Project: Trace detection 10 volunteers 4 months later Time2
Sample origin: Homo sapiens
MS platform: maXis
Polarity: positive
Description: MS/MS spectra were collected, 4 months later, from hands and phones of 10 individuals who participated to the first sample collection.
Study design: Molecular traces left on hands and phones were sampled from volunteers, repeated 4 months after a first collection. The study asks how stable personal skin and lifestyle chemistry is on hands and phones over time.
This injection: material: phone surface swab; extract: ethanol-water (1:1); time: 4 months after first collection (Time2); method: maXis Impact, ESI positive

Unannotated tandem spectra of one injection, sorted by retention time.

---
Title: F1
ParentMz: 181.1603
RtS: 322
mz: [97.9688, 107.0853, 109.0982, 111.0802, 119.0831, 125.1037, 135.1107, 137.1378, 138.1324, 139.1072, 151.1157, 157.9785, 163.1509, 181.1574]
RelativeIntensity: [71, 108, 86, 116, 93, 90, 80, 70, 88, 80, 93, 78, 95, 1000]

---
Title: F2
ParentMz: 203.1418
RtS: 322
mz: [150.0582, 162.1025, 171.1082, 173.0792, 179.0870, 180.1058, 203.1396]
RelativeIntensity: [359, 288, 441, 235, 177, 329, 1000]

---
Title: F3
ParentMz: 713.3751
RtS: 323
mz: [124.0818, 137.0585, 145.0325, 177.0561, 219.1061, 222.1301, 287.1215, 327.1590, 401.2379, 462.1931, 539.2090, 711.2855, 711.3599, 713.3763]
RelativeIntensity: [163, 636, 176, 448, 138, 149, 146, 222, 142, 138, 222, 615, 140, 1000]

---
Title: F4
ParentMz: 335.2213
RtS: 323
mz: [83.0846, 91.0454, 125.0569, 136.0423, 143.0881, 176.0822, 192.1763, 203.1492, 232.8972, 266.2139, 299.1696, 319.2334, 333.1684, 335.2178]
RelativeIntensity: [158, 152, 158, 178, 189, 183, 166, 149, 166, 189, 172, 149, 178, 1000]

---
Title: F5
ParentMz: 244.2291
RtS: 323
mz: [109.1017, 112.0809, 140.1137, 183.1722, 195.1008, 203.1409, 221.9344, 226.1794, 226.2201, 226.8654, 227.2011, 228.2012, 235.1288, 244.2287]
RelativeIntensity: [22, 22, 23, 82, 22, 91, 23, 23, 70, 22, 86, 24, 24, 1000]

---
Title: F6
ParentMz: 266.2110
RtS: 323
mz: [80.9506, 95.0848, 98.9800, 155.0679, 165.1497, 198.0754, 214.1092, 220.8713, 226.1226, 235.0952, 249.1783, 249.2285, 263.2704, 266.2092]
RelativeIntensity: [70, 33, 87, 53, 73, 75, 107, 75, 48, 53, 34, 56, 36, 1000]

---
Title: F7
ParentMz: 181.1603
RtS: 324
mz: [97.0628, 101.9562, 109.1026, 110.1132, 111.0865, 121.0961, 123.1144, 135.1157, 149.0603, 150.0802, 164.1589, 167.1069, 169.0679, 181.1593]
RelativeIntensity: [106, 104, 110, 102, 137, 108, 123, 185, 112, 127, 141, 150, 135, 1000]

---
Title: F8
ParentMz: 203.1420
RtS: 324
mz: [114.9604, 161.0703, 167.1044, 180.0898, 185.1567, 199.0233, 203.1416]
RelativeIntensity: [237, 217, 263, 303, 222, 258, 1000]

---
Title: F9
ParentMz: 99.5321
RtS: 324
mz: [79.0212, 88.0249, 88.0735, 89.0042, 91.0284, 97.0059]
RelativeIntensity: [902, 1000, 394, 1000, 459, 935]

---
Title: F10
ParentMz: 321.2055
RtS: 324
mz: [120.0471, 137.1005, 151.0350, 151.0729, 152.0812, 167.1044, 177.0951, 199.0991, 213.0491, 267.1141, 279.0983, 279.1449, 292.1580, 321.2053]
RelativeIntensity: [269, 311, 321, 274, 264, 288, 278, 302, 283, 311, 278, 278, 288, 1000]

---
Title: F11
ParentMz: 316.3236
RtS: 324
mz: [97.1020, 106.0913, 149.0603, 175.1116, 178.1454, 185.1567, 243.0340, 256.2236, 263.2477, 277.1136, 298.3166, 299.1628, 314.2147, 316.3247]
RelativeIntensity: [143, 183, 286, 133, 124, 152, 126, 109, 121, 109, 112, 143, 143, 1000]

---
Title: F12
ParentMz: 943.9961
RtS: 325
mz: [191.0717, 202.0785, 220.1001, 311.1308, 312.1229, 377.1459, 481.2503, 517.3817, 519.2938, 554.3193, 600.2728, 602.2590, 940.5214, 943.9935]
RelativeIntensity: [271, 271, 231, 378, 298, 231, 240, 280, 240, 262, 276, 253, 431, 1000]

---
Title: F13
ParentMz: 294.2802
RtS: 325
mz: [95.0926, 105.0745, 113.0988, 128.1067, 129.0545, 153.1311, 219.0679, 235.0618, 241.2009, 245.1204, 257.9597, 277.2200, 277.2542, 294.2789]
RelativeIntensity: [135, 167, 141, 143, 149, 159, 149, 143, 162, 156, 156, 215, 183, 1000]

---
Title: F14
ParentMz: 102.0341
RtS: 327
mz: [79.0187, 84.9600, 88.0223, 88.1222, 97.0332, 100.0317]
RelativeIntensity: [1000, 368, 941, 211, 462, 433]

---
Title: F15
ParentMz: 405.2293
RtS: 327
mz: [113.9619, 123.0886, 211.1003, 214.1095, 223.1758, 251.1479, 283.0793, 325.1424, 329.1994, 341.1216, 343.2520, 403.2449, 403.2556, 405.2249]
RelativeIntensity: [187, 167, 190, 170, 170, 178, 187, 213, 201, 235, 187, 314, 252, 1000]

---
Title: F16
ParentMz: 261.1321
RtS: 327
mz: [114.0873, 142.9955, 146.1061, 182.0638, 183.1045, 191.0829, 203.1448, 204.1464, 215.9188, 222.1868, 231.1393, 251.1154, 259.2753, 261.1298]
RelativeIntensity: [266, 182, 229, 196, 224, 238, 206, 234, 262, 196, 290, 351, 187, 1000]

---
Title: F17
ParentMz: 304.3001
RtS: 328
mz: [91.0515, 95.0965, 123.1172, 131.1042, 136.1120, 141.0104, 141.1380, 149.1285, 179.1457, 227.1114, 246.1217, 259.0829, 265.1792, 304.3002]
RelativeIntensity: [54, 71, 44, 62, 96, 52, 59, 39, 55, 40, 46, 56, 45, 1000]

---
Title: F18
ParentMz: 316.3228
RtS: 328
mz: [88.0773, 90.0871, 105.0327, 106.0859, 106.1114, 111.0446, 149.0610, 153.0843, 177.1137, 191.0030, 245.2327, 298.2584, 299.1699, 316.3218]
RelativeIntensity: [39, 38, 40, 127, 39, 43, 97, 35, 39, 39, 36, 39, 35, 1000]

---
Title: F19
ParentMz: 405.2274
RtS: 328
mz: [95.0848, 163.0720, 169.0810, 176.0559, 213.0971, 215.1353, 217.1399, 227.0664, 249.1461, 344.1483, 355.2835, 362.1474, 383.0825, 405.2287]
RelativeIntensity: [190, 187, 187, 183, 177, 207, 183, 173, 190, 173, 237, 173, 173, 1000]

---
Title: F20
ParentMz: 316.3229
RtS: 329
mz: [91.0530, 105.0360, 106.0365, 106.0852, 149.0600, 150.0628, 151.0692, 175.1512, 183.0531, 203.1748, 229.1131, 279.2319, 283.0756, 316.3208]
RelativeIntensity: [49, 131, 65, 198, 956, 190, 45, 45, 51, 43, 42, 49, 47, 1000]

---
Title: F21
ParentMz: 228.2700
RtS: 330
mz: [77.0416, 95.0887, 105.0302, 114.0170, 137.9664, 171.0794, 177.0977, 186.9592, 188.9756, 189.9289, 198.1258, 209.0922, 216.1086, 228.2688]
RelativeIntensity: [93, 120, 187, 102, 126, 116, 132, 102, 148, 94, 96, 130, 106, 1000]

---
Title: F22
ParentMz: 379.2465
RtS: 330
mz: [91.0522, 111.0781, 125.0903, 144.9319, 193.1017, 225.1151, 249.1405, 279.1492, 337.1045, 338.1026, 342.2014, 367.7206, 377.2405, 379.2475]
RelativeIntensity: [154, 168, 151, 181, 162, 162, 173, 157, 360, 217, 170, 159, 220, 1000]

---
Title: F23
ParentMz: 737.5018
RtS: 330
mz: [218.0997, 230.2895, 266.1749, 337.0992, 382.0390, 387.2302, 400.2021, 421.2275, 422.2161, 508.2730, 649.5054, 734.4147, 735.4073, 737.5021]
RelativeIntensity: [98, 89, 100, 151, 95, 90, 97, 135, 100, 92, 98, 95, 102, 1000]

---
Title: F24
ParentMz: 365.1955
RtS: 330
mz: [105.0479, 109.0923, 125.0970, 131.0904, 199.0513, 219.1385, 237.1166, 249.1625, 283.1459, 285.1050, 341.1510, 363.1839, 363.2487, 365.1965]
RelativeIntensity: [274, 274, 226, 279, 270, 243, 526, 212, 252, 234, 288, 226, 261, 1000]

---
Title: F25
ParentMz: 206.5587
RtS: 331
mz: [105.0347, 125.9868, 142.1541, 160.9920, 161.9910, 184.1885, 194.1069, 195.0475, 196.0416, 196.1140, 197.0116, 198.0558, 203.0556, 204.0537]
RelativeIntensity: [1000, 199, 217, 460, 158, 199, 244, 945, 158, 227, 323, 220, 186, 416]

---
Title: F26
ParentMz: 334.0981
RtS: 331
mz: [105.0335, 123.1414, 130.9424, 149.0594, 150.0608, 160.9902, 197.0115, 249.0432, 265.0591, 267.0540, 277.1865, 285.0657, 294.2196, 334.0970]
RelativeIntensity: [144, 62, 74, 577, 260, 204, 116, 90, 62, 95, 77, 143, 62, 1000]

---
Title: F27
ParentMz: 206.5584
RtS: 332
mz: [83.0882, 97.9885, 105.0339, 106.0353, 107.0379, 119.0440, 160.9902, 166.0846, 186.0460, 191.0166, 195.0526, 196.0529, 197.0148, 204.0572]
RelativeIntensity: [232, 185, 1000, 185, 195, 209, 540, 189, 212, 219, 530, 205, 314, 275]

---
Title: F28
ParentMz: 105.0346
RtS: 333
mz: [77.0379, 95.0530, 105.0336]
RelativeIntensity: [158, 233, 1000]

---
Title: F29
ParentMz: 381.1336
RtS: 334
mz: [93.0675, 99.0452, 123.1148, 139.0742, 167.0579, 203.1093, 207.1397, 227.1260, 265.1366, 338.1168, 361.2270, 375.7205, 379.2416, 381.1306]
RelativeIntensity: [88, 86, 89, 93, 96, 89, 96, 83, 83, 89, 102, 100, 372, 1000]

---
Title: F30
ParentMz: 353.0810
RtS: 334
mz: [159.1211, 171.0089, 195.0673, 239.0602, 243.2106, 261.2198, 281.9045, 313.1287, 313.1733, 317.1989, 322.6630, 331.1967, 334.6518, 351.1162]
RelativeIntensity: [505, 683, 555, 614, 584, 1000, 505, 703, 515, 653, 812, 792, 673, 555]

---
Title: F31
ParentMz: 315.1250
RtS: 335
mz: [105.0333, 149.0610, 150.0629]
RelativeIntensity: [88, 1000, 95]

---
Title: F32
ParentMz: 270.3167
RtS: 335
mz: [111.1179, 123.1126, 133.0986, 147.1203, 155.1025, 158.1934, 179.0256, 215.1792, 217.1967, 226.2182, 229.2154, 236.8346, 247.2185, 270.3168]
RelativeIntensity: [81, 79, 64, 99, 86, 83, 87, 64, 71, 78, 81, 86, 86, 1000]

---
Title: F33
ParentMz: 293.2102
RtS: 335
mz: [91.0549, 131.0903, 155.0554, 167.1094, 171.1105, 189.1140, 193.0822, 193.1265, 197.0459, 213.9664, 229.0829, 231.0995, 237.1593, 293.2137]
RelativeIntensity: [596, 542, 596, 504, 440, 431, 587, 560, 587, 431, 477, 651, 459, 1000]

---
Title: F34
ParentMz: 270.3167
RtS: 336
mz: [121.1004, 127.1150, 136.1188, 137.1004, 141.1284, 158.9655, 206.1670, 217.1894, 235.1988, 251.1328, 259.0890, 259.1370, 267.0261, 270.3151]
RelativeIntensity: [72, 71, 72, 84, 84, 69, 99, 84, 81, 84, 77, 97, 114, 1000]

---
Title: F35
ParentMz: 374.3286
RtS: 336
mz: [86.0346, 89.0098, 149.0614, 157.1066, 191.1375, 234.9913, 245.0765, 255.1955, 255.2332, 256.2382, 261.1143, 372.2532, 372.3026, 374.3272]
RelativeIntensity: [136, 140, 113, 169, 113, 122, 117, 128, 1000, 128, 128, 151, 117, 545]

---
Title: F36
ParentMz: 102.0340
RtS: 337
mz: [79.0185, 84.9599, 88.0234, 88.8687, 89.0229, 91.0302, 97.0294, 97.0725, 99.8630]
RelativeIntensity: [1000, 162, 934, 149, 282, 303, 324, 108, 71]

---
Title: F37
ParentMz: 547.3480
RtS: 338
mz: [124.0883, 125.0991, 136.0468, 280.2696, 346.1739, 349.1946, 412.2105, 510.1093, 519.0072, 527.3473, 529.2794, 545.2423, 545.3681, 547.3494]
RelativeIntensity: [187, 161, 168, 150, 163, 242, 218, 168, 187, 192, 155, 158, 1000, 950]

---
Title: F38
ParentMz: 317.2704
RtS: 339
mz: [97.1025, 105.0683, 111.0822, 112.0787, 139.1517, 149.0614, 150.0628, 157.1216, 179.1801, 193.1570, 235.1256, 263.2370, 299.2538, 301.1867]
RelativeIntensity: [916, 436, 444, 436, 472, 1000, 775, 465, 465, 458, 429, 753, 584, 436]

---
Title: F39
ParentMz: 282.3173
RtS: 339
mz: [79.0636, 111.1201, 131.0858, 151.1263, 153.1678, 162.1354, 163.1430, 165.0730, 233.0915, 241.0090, 242.2558, 261.1465, 263.1927, 265.1400]
RelativeIntensity: [670, 1000, 647, 613, 534, 716, 557, 693, 545, 534, 647, 670, 557, 545]

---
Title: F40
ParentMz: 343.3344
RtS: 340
mz: [105.0356, 124.1150, 157.0169, 157.1241, 163.0820, 211.2011, 255.2309, 282.2796, 283.2843, 304.1227, 323.2713, 327.2446, 341.2719, 343.3329]
RelativeIntensity: [259, 235, 215, 259, 423, 290, 311, 1000, 594, 229, 212, 256, 222, 942]

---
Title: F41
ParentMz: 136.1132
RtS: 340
mz: [92.0337, 104.0365, 121.0828, 136.1134]
RelativeIntensity: [12, 109, 93, 1000]

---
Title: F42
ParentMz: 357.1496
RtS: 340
mz: [109.1006, 138.0927, 176.1403, 314.1783, 315.1869, 316.1757, 332.1960, 346.1891, 347.7053, 355.1546, 355.1981, 355.2458, 355.2824, 357.1493]
RelativeIntensity: [106, 109, 101, 107, 91, 91, 186, 99, 95, 260, 125, 93, 149, 1000]

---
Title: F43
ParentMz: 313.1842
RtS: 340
mz: [91.0558, 95.0872, 125.0993, 149.0618, 152.1131, 158.9732, 247.2030, 251.2056, 267.1360, 278.2910, 293.1726, 293.1964, 295.2236, 313.1819]
RelativeIntensity: [285, 225, 211, 1000, 218, 299, 215, 197, 243, 204, 306, 201, 239, 718]

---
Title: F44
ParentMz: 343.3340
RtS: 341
mz: [97.1020, 105.0336, 109.0965, 125.0970, 163.0744, 185.1757, 191.1129, 209.1844, 225.2287, 232.2052, 255.2316, 282.2765, 283.2725, 343.3333]
RelativeIntensity: [317, 342, 293, 317, 424, 332, 322, 293, 283, 302, 732, 1000, 293, 795]

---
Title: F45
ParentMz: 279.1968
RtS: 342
mz: [95.0844, 105.0744, 109.0735, 110.9208, 163.1125, 165.1062, 166.0897, 192.9717, 197.1242, 219.1731, 220.1944, 225.1091, 245.2355, 279.1965]
RelativeIntensity: [590, 427, 530, 461, 410, 598, 427, 367, 513, 949, 393, 598, 470, 1000]

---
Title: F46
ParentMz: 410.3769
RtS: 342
mz: [141.0930, 190.1648, 195.1008, 349.1503, 367.1524, 372.1724, 376.3334, 377.3249, 377.3543, 388.6726, 405.1589, 408.2490, 408.7192, 410.3710]
RelativeIntensity: [519, 387, 419, 431, 481, 444, 387, 494, 400, 462, 394, 569, 450, 1000]

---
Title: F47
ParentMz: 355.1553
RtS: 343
mz: [85.0994, 91.0606, 113.0965, 142.9377, 217.1455, 293.2508, 313.1845, 314.1904, 316.1861, 331.1962, 332.2026, 345.1677, 353.2311, 355.1526]
RelativeIntensity: [78, 83, 75, 110, 74, 88, 385, 115, 83, 227, 94, 94, 151, 1000]

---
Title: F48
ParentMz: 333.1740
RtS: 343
mz: [153.1260, 219.0942, 239.2388, 253.2136, 254.2237, 267.1107, 267.2018, 268.2047, 271.1985, 275.1689, 293.1486, 305.2169, 315.1996, 331.2095]
RelativeIntensity: [257, 170, 344, 1000, 187, 216, 220, 203, 183, 183, 183, 195, 237, 195]

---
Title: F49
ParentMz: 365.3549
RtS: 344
mz: [150.1411, 161.0424, 209.0374, 211.0767, 228.1230, 243.1642, 254.1538, 290.2831, 321.3008, 327.2177, 334.1389, 347.1857, 363.2439, 365.3511]
RelativeIntensity: [532, 432, 374, 424, 403, 432, 403, 439, 424, 547, 856, 532, 575, 1000]

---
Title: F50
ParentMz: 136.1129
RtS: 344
mz: [106.0682, 136.1126]
RelativeIntensity: [173, 1000]

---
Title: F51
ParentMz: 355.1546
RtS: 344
mz: [91.0575, 93.0676, 121.1038, 142.9388, 144.9965, 165.1663, 263.2323, 313.1856, 315.1996, 335.1656, 337.2684, 353.2030, 353.2294, 355.1515]
RelativeIntensity: [102, 96, 103, 99, 99, 99, 164, 213, 100, 134, 184, 136, 201, 1000]

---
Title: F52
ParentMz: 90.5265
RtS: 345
mz: [79.0210, 88.0211, 88.7677, 90.5258]
RelativeIntensity: [646, 1000, 230, 460]

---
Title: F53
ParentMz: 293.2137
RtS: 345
mz: [91.0549, 98.1067, 110.1173, 119.0852, 124.0928, 149.0967, 151.1083, 177.1321, 191.1018, 201.1317, 248.0798, 264.1881, 291.2401, 293.2124]
RelativeIntensity: [384, 291, 277, 223, 233, 248, 311, 243, 223, 354, 291, 252, 286, 1000]

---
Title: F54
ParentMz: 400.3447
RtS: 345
mz: [181.0525, 186.1138, 202.1208, 241.1759, 272.1925, 281.2468, 282.2485, 283.2932, 296.1446, 340.2419, 357.1505, 358.1479, 371.1824, 400.3477]
RelativeIntensity: [173, 176, 214, 185, 182, 1000, 185, 168, 179, 168, 474, 220, 208, 468]

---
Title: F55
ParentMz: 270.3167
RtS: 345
mz: [121.1048, 141.0929, 151.0471, 181.1194, 195.1147, 201.1599, 204.0152, 226.2572, 243.0866, 247.0527, 252.2045, 253.1744, 255.0939, 270.3134]
RelativeIntensity: [219, 431, 473, 336, 363, 281, 226, 260, 281, 343, 438, 212, 274, 1000]

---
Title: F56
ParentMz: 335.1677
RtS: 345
mz: [165.0525, 173.1210, 179.1109, 207.1742, 228.0629, 253.2135, 254.2185, 279.2112, 281.7009, 295.2240, 308.8402, 315.2208, 321.1136, 333.2007]
RelativeIntensity: [583, 573, 521, 521, 583, 812, 646, 583, 740, 562, 750, 594, 562, 1000]

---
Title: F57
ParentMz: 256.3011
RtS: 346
mz: [87.0770, 101.0639, 107.0852, 109.0985, 139.0884, 174.9589, 185.1323, 214.1295, 217.1983, 221.1494, 221.1908, 237.2391, 240.2762, 256.2998]
RelativeIntensity: [28, 32, 33, 31, 30, 32, 31, 32, 28, 33, 33, 36, 58, 1000]

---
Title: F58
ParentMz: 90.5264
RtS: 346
mz: [79.0170, 80.0150, 81.9222, 88.0215]
RelativeIntensity: [959, 545, 130, 1000]

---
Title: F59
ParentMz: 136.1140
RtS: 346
mz: [98.0535, 121.0862, 134.0648, 136.1121]
RelativeIntensity: [15, 92, 82, 1000]

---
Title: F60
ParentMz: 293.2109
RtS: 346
mz: [163.1100, 165.1318, 166.0563, 170.1201, 183.1069, 235.2142, 236.2041, 239.1742, 249.2065, 257.1515, 257.1898, 265.2567, 275.2218, 293.2120]
RelativeIntensity: [299, 316, 351, 356, 351, 276, 351, 305, 287, 351, 253, 356, 287, 1000]

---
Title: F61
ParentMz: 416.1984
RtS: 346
mz: [158.0636, 199.0806, 216.1028, 228.1411, 231.0905, 258.1673, 266.1164, 273.2641, 298.1241, 318.1320, 358.1738, 359.1481, 404.1852, 416.1989]
RelativeIntensity: [662, 500, 676, 427, 471, 448, 456, 463, 434, 471, 537, 574, 515, 1000]

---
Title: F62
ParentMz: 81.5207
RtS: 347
mz: [79.0185]
RelativeIntensity: [1000]

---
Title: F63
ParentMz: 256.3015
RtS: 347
mz: [121.1026, 122.1078, 125.1014, 137.1401, 149.1065, 151.1108, 165.1420, 184.0858, 205.9129, 217.1573, 237.1012, 237.1870, 237.2210, 256.3012]
RelativeIntensity: [53, 50, 46, 60, 50, 44, 57, 63, 52, 45, 70, 48, 137, 1000]

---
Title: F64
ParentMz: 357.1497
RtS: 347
mz: [96.0868, 121.1048, 142.9406, 169.1637, 203.1776, 237.0798, 279.0883, 282.2775, 293.2032, 315.1729, 332.2209, 355.1577, 355.1916, 357.1483]
RelativeIntensity: [155, 152, 165, 147, 150, 150, 192, 297, 171, 215, 178, 360, 160, 1000]

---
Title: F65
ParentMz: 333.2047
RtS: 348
mz: [109.1027, 121.0632, 149.0627, 194.1041, 232.0111, 243.1301, 253.2043, 254.2169, 286.8922, 291.1892, 295.6927, 311.6727, 331.2130, 333.2034]
RelativeIntensity: [221, 179, 207, 239, 200, 171, 193, 204, 218, 211, 221, 179, 189, 1000]

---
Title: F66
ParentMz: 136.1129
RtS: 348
mz: [93.0714, 120.0776, 126.9715, 136.1140]
RelativeIntensity: [88, 93, 135, 1000]

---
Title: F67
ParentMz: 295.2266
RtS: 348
mz: [90.9885, 91.0530, 107.0914, 123.0752, 137.0935, 155.1249, 189.0495, 233.0946, 234.0466, 234.1227, 237.2177, 251.2055, 284.1078, 295.2248]
RelativeIntensity: [279, 248, 284, 275, 248, 248, 257, 257, 239, 279, 378, 248, 248, 1000]

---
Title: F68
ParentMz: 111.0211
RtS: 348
mz: [79.0159, 79.9954, 82.0231, 87.0028, 87.9820, 88.0230, 90.0115, 91.0302, 97.0334, 101.0119]
RelativeIntensity: [841, 898, 928, 594, 580, 913, 841, 768, 1000, 797]

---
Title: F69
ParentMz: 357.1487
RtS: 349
mz: [149.1284, 155.8669, 199.0935, 204.1205, 245.2327, 263.2448, 282.1990, 286.1410, 289.1513, 289.9849, 326.1763, 355.1489, 355.2187, 357.1456]
RelativeIntensity: [114, 118, 151, 114, 162, 116, 127, 120, 239, 142, 132, 254, 206, 1000]

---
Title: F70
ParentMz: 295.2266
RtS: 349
mz: [83.1136, 111.0760, 127.1084, 141.1285, 142.1588, 157.1242, 157.1566, 161.1335, 249.1908, 255.2307, 255.2561, 257.1132, 278.2578, 295.2279]
RelativeIntensity: [228, 234, 274, 223, 223, 315, 300, 259, 234, 274, 239, 228, 213, 1000]

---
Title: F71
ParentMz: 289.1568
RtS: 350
mz: [140.0784, 144.0612, 157.0894, 175.8342, 177.0293, 189.1591, 196.1867, 198.2437, 233.0925, 234.0961, 236.1004, 241.1206, 251.0963, 289.1567]
RelativeIntensity: [7, 8, 6, 6, 38, 6, 6, 5, 109, 12, 6, 7, 10, 1000]

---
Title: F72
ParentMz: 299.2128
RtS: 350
mz: [99.0771, 99.1167, 119.0832, 139.1421, 170.1930, 203.1835, 234.0895, 238.0708, 239.2330, 240.2314, 245.1673, 280.1968, 297.3054, 299.2128]
RelativeIntensity: [91, 112, 102, 116, 106, 114, 124, 118, 102, 100, 116, 114, 124, 1000]

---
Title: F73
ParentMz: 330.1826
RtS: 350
mz: [121.1038, 177.0244, 233.0935, 289.1542, 290.1576, 291.1584, 307.1678, 308.1719]
RelativeIntensity: [51, 49, 109, 1000, 122, 57, 84, 43]

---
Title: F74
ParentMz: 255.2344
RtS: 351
mz: [81.0743, 97.1119, 102.0669, 111.0761, 112.0852, 128.0842, 149.1358, 153.1286, 167.1442, 195.1983, 213.1902, 219.2098, 237.2223, 239.2053]
RelativeIntensity: [464, 457, 379, 400, 400, 400, 393, 457, 436, 386, 386, 407, 1000, 400]

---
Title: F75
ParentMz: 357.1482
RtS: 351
mz: [96.9080, 97.0668, 107.0717, 125.0946, 187.0260, 199.1342, 217.1456, 263.2352, 289.1516, 296.2968, 297.2831, 349.7124, 355.2800, 357.1502]
RelativeIntensity: [154, 154, 1000, 241, 224, 166, 593, 156, 163, 371, 185, 195, 156, 278]

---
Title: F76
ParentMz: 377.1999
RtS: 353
mz: [85.0975, 97.0294, 127.0381, 129.0588, 145.0495, 209.0805, 224.0264, 228.0598, 297.2405, 298.2451, 299.2442, 332.1989, 375.2157, 377.2010]
RelativeIntensity: [47, 55, 47, 55, 93, 47, 48, 50, 1000, 191, 105, 48, 71, 140]

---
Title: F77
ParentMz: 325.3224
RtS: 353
mz: [119.9882, 137.0981, 168.1658, 177.1214, 209.1899, 225.8920, 255.2622, 269.1408, 281.2948, 282.2900, 285.2828, 290.0558, 314.6979, 325.3207]
RelativeIntensity: [71, 73, 65, 65, 64, 63, 82, 84, 72, 60, 64, 71, 91, 1000]

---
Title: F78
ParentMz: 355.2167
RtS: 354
mz: [89.0609, 95.0881, 107.0712, 108.0728, 130.0511, 159.1011, 187.0311, 275.2581, 296.2968, 297.3022, 313.2080, 353.1765, 353.2402, 353.2653]
RelativeIntensity: [90, 99, 1000, 100, 79, 70, 149, 216, 479, 94, 63, 71, 66, 66]

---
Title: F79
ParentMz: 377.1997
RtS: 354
mz: [83.0864, 85.0261, 115.0372, 135.0759, 164.0645, 182.1682, 185.0970, 211.2037, 252.1494, 273.1620, 285.1755, 297.2401, 298.2442, 320.3010]
RelativeIntensity: [62, 76, 72, 63, 68, 64, 67, 64, 72, 62, 76, 1000, 150, 71]

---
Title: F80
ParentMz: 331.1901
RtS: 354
mz: [97.1000, 177.0272, 195.1730, 215.0974, 233.0925, 251.1045, 279.1747, 288.9655, 289.1530, 290.1544, 307.1757, 319.1373, 329.3685, 331.1873]
RelativeIntensity: [103, 146, 89, 124, 141, 112, 84, 134, 638, 120, 164, 84, 89, 1000]

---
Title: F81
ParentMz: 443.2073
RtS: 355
mz: [109.1025, 142.9387, 151.1228, 227.9305, 234.0768, 255.2558, 283.2661, 359.1118, 361.2686, 363.2483, 396.1945, 397.1919, 417.7200, 443.2061]
RelativeIntensity: [12, 50, 13, 15, 12, 14, 14, 12, 13, 24, 14, 13, 13, 1000]

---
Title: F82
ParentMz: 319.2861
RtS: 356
mz: [85.1011, 89.0615, 90.0643, 109.0984, 111.1094, 142.9927, 151.0963, 152.1055, 152.1227, 159.1236, 180.9854, 230.0899, 253.1330, 299.1491]
RelativeIntensity: [627, 927, 373, 350, 373, 441, 1000, 548, 412, 322, 339, 339, 362, 339]

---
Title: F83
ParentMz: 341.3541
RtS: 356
mz: [97.0666, 99.0432, 163.0971, 193.0959, 209.0776, 231.0902, 243.8472, 257.0810, 296.2934, 297.3000, 320.6926, 323.1923, 330.1995, 341.3531]
RelativeIntensity: [121, 96, 105, 119, 101, 97, 101, 135, 776, 168, 103, 97, 107, 1000]

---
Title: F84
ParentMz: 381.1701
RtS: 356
mz: [89.0594, 108.9903, 125.0345, 133.0887, 211.2036, 245.0713, 273.1896, 308.2966, 341.2279, 359.1759, 365.3046, 374.7026, 379.3076, 381.1715]
RelativeIntensity: [108, 101, 99, 128, 101, 189, 125, 226, 109, 127, 104, 95, 102, 1000]

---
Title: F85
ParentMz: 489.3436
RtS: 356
mz: [95.0890, 143.1094, 173.0213, 384.1537, 401.1672, 419.1750, 442.2069, 446.2702, 460.1942, 469.3309, 487.2318, 487.2641, 487.3365, 489.3412]
RelativeIntensity: [71, 63, 62, 66, 77, 86, 152, 64, 65, 66, 227, 85, 67, 1000]

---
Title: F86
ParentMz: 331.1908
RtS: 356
mz: [136.1141, 172.1246, 204.1117, 225.0820, 249.1873, 267.1821, 268.2892, 274.0539, 289.1533, 290.1620, 297.3339, 307.1788, 329.3502, 331.1871]
RelativeIntensity: [274, 242, 274, 286, 222, 234, 238, 238, 1000, 369, 234, 222, 246, 655]

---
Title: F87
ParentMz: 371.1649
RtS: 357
mz: [105.0336, 125.0948, 154.0658, 183.1689, 198.1258, 217.1474, 220.0940, 313.1783, 326.3176, 353.2679, 369.1761, 369.2449, 369.3558, 371.1629]
RelativeIntensity: [99, 82, 89, 84, 83, 93, 109, 83, 87, 126, 127, 87, 86, 1000]

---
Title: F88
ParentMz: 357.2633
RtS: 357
mz: [107.0823, 109.1006, 115.0457, 135.1546, 148.9891, 241.1049, 289.0840, 296.2947, 297.2962, 310.3145, 313.1712, 344.1295, 355.3646, 357.2618]
RelativeIntensity: [69, 68, 78, 76, 200, 73, 77, 286, 93, 78, 69, 68, 110, 1000]

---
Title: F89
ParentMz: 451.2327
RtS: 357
mz: [223.0089, 228.2072, 257.2599, 287.0405, 335.2239, 367.1674, 371.1650, 381.1545, 389.2732, 391.1799, 392.2592, 430.2065, 449.2909, 451.2350]
RelativeIntensity: [119, 114, 125, 119, 127, 114, 383, 131, 123, 143, 127, 324, 316, 1000]

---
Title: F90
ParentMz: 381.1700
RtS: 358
mz: [85.1012, 210.1814, 227.1322, 229.1372, 240.1386, 249.1719, 267.1921, 299.2488, 321.3027, 333.2301, 334.1899, 339.1488, 379.1929, 381.1677]
RelativeIntensity: [535, 578, 535, 431, 440, 561, 552, 431, 448, 586, 543, 836, 543, 1000]

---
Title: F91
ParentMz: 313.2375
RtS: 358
mz: [97.1020, 98.9879, 111.0445, 111.1179, 137.1308, 149.0585, 161.1295, 162.1050, 173.1001, 189.1179, 278.2212, 306.1600, 311.3472, 313.2347]
RelativeIntensity: [311, 260, 251, 283, 224, 256, 219, 224, 247, 269, 237, 274, 256, 1000]
